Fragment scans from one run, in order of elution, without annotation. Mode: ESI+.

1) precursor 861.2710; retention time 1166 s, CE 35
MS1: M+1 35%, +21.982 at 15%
725.0559(56) 705.1168(93) 604.8997(97) 508.8754(31) 482.9940(34) 454.3182(45) 430.9677(999)

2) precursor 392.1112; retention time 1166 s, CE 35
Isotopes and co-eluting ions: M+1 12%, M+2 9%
375.1305(31) 329.1069(45) 317.1759(188) 263.0338(999) 178.9374(44) 177.0507(100) 159.9909(50)

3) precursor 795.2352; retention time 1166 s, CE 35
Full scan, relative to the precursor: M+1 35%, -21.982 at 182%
453.1333(999) 365.2253(224) 317.1194(105)

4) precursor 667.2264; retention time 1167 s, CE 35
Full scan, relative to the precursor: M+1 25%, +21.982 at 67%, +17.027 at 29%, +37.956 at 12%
659.1478(60) 650.2312(999) 649.0419(631) 631.0837(160) 621.1799(79) 612.3947(278) 607.1533(49) 567.9492(53) 550.3744(121) 527.2530(112) 491.2184(157) 486.7823(176) 460.2719(126) 386.0174(35) 363.3331(39) 349.1193(46) 348.3674(33) 342.7979(60) 325.1844(262) 289.0834(93)

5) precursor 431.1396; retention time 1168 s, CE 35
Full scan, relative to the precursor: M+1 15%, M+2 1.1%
136.9038(999)

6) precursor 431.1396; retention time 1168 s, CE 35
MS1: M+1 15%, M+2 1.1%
420.7103(52) 333.8339(48) 138.0592(435) 136.9795(999)

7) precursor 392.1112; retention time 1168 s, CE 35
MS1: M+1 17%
329.0742(36) 317.1050(194) 263.0860(999) 177.0458(65) 159.9621(32)

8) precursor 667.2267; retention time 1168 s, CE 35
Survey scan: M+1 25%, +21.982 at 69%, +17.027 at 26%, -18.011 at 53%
630.6268(327) 588.2155(148) 587.0318(270) 532.2283(132) 486.9252(999) 485.3701(679) 279.9121(83)

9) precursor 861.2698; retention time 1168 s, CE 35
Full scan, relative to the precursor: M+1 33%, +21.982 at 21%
841.4744(999) 825.0420(198) 744.9740(184) 715.2453(85) 689.4772(150) 667.9461(126) 639.1153(95) 593.1299(61) 570.5988(52) 567.0294(169) 430.9446(911) 399.3832(197) 341.0031(90)

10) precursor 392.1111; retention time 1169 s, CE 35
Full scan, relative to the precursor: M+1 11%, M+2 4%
375.1143(32) 329.1083(42) 317.1786(189) 263.0124(999) 245.0148(31) 179.0252(39) 177.0309(85) 160.0017(46)

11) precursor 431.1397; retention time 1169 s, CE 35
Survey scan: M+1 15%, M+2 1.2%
413.4639(61) 374.8082(67) 269.0676(35) 137.9150(408) 136.9720(999)

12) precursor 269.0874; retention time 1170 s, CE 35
136.9408(999)

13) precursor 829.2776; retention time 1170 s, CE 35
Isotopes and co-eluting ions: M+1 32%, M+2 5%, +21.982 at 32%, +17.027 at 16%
811.0129(999) 708.8493(365) 549.1928(399) 433.0687(817) 325.0919(669)

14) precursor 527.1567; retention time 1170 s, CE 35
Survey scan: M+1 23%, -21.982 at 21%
510.3154(35) 509.2779(210) 468.3528(43) 467.2545(392) 366.2689(41) 365.2057(999) 347.1212(654) 305.1094(32)

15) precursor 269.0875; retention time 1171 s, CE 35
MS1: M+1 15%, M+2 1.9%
136.9053(999)

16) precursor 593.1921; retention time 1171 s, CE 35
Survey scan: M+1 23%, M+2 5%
566.3987(49) 502.9941(128) 495.0106(31) 455.3556(34) 447.1873(43) 431.1688(999) 325.0345(55)

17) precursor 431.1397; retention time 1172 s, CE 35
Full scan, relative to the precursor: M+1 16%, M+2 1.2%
426.3650(34) 422.2574(55) 414.2477(59) 413.3080(63) 395.3021(47) 372.9396(49) 294.0870(54) 223.2276(35) 138.0548(340) 136.9611(999)

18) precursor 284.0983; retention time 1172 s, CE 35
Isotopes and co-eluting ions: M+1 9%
151.9753(999)

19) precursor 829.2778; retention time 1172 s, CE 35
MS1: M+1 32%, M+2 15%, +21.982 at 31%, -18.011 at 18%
744.2413(421) 731.0201(360) 710.0476(159) 657.9232(999) 486.7264(528) 431.2245(100)

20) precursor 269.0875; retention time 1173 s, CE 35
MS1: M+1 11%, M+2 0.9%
137.0175(999)

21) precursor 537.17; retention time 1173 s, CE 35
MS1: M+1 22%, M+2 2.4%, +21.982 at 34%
401.0231(53) 268.9888(999)

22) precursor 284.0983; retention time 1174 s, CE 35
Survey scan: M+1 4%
151.9477(999)

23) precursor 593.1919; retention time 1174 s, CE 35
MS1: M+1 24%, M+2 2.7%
575.4138(48) 538.1383(63) 494.9700(39) 431.0606(999) 324.9488(50) 298.9803(66) 268.9540(62)

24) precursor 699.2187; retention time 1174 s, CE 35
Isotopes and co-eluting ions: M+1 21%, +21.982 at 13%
661.0106(67) 652.4787(33) 644.3846(39) 638.6984(42) 602.9434(48) 563.3681(68) 488.1389(40) 431.0902(999) 430.3488(166) 416.1603(84)

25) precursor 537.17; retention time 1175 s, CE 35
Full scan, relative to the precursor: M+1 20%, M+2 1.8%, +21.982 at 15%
401.0300(30) 268.9743(999)

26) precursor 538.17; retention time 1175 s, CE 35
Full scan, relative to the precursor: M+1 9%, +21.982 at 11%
401.1386(36) 269.9921(387) 268.9000(999)

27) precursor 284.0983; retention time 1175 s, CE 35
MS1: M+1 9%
151.9308(999)

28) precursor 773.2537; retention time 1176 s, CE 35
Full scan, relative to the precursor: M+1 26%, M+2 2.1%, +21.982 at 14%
758.9160(50) 755.6871(99) 755.0352(89) 681.5156(256) 611.0859(81) 450.3056(280) 414.2158(59) 269.0678(999)

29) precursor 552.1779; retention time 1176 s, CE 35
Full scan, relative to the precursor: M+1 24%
284.0548(999)

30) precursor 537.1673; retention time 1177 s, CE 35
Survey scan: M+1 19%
401.0527(36) 268.8777(999)

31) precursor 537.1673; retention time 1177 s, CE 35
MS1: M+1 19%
400.7975(47) 270.0552(365) 268.9661(999)

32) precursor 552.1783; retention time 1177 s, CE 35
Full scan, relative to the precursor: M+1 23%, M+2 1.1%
284.0333(999)

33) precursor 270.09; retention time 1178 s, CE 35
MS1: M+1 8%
252.2562(55) 154.8461(87) 138.0150(999) 136.9734(355) 126.9909(35)

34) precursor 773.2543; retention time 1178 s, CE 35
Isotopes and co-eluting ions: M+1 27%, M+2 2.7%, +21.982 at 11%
754.5978(152) 736.9966(181) 504.1064(165) 336.7851(63) 268.8682(999)

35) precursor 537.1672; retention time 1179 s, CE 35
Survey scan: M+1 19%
405.8494(65) 405.1096(44) 270.1548(320) 268.9484(999)

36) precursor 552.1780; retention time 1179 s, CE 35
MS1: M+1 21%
284.0339(999)

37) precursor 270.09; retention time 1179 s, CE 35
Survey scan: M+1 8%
252.0443(60) 223.0692(79) 154.9542(84) 138.0310(999) 137.0237(595) 110.0068(30)

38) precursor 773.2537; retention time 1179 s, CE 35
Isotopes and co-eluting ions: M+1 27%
644.4630(140) 635.1127(223) 603.9927(112) 505.1160(325) 486.7422(271) 269.1250(999)

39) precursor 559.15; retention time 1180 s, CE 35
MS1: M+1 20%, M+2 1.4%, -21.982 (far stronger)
291.0796(999)

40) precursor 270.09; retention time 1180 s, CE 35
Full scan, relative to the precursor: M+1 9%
224.0870(35) 183.9461(37) 155.0155(181) 137.9672(999) 137.0007(636)

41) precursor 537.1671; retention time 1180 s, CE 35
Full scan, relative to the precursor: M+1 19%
504.5142(38) 503.0146(42) 442.8151(65) 421.1503(55) 271.0301(696) 270.0164(999) 269.0605(692)

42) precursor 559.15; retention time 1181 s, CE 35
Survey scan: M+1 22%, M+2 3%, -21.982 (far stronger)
291.1480(999)

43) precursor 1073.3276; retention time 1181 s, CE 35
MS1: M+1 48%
679.4066(819) 559.2648(757) 343.6545(999)

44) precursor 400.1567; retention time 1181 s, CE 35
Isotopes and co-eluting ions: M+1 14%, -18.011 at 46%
391.1368(71) 385.1418(114) 383.3109(722) 368.4232(226) 364.2917(999) 358.4239(70) 357.3296(412) 301.0806(93) 283.1585(384) 271.1888(222) 263.2854(39) 256.2460(92) 254.0851(108) 245.0823(358) 197.2308(777) 170.8791(139) 146.9690(55) 130.1222(818) 129.0786(110)

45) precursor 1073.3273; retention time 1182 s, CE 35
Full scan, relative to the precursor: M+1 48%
1028.1353(999) 484.3694(350) 401.1122(376) 369.3549(297)

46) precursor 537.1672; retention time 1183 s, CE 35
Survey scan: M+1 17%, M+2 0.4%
522.5200(40) 442.9651(66) 434.2710(38) 405.9006(60) 402.3928(86) 271.0289(904) 270.0332(883) 268.9998(999)

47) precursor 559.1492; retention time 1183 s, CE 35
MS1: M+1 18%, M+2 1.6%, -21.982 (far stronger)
291.1472(999)

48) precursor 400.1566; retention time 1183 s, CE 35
381.8302(482) 246.2047(246) 244.9791(101) 132.0044(822) 128.9476(999)

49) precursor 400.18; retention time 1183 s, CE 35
391.4527(111) 390.6984(37) 383.2883(235) 357.4412(52) 301.2269(47) 268.9208(337) 136.8384(32) 132.0562(999)

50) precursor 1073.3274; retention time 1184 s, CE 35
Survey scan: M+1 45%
829.5278(849) 794.6248(513) 771.4780(433) 727.7001(999) 564.0090(712)

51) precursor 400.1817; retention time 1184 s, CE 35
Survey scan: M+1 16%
391.1780(185) 364.3913(846) 300.7107(399) 268.9356(210) 228.2390(223) 212.8090(223) 146.9652(666) 136.9512(593) 132.0840(992) 129.1417(999)

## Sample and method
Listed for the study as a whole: food metagenome, blank sample
MS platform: LTQ-FT (Thermo Fisher Scientific)
Sample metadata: food: Pork sausage Vienna; organism: food metagenome
Project: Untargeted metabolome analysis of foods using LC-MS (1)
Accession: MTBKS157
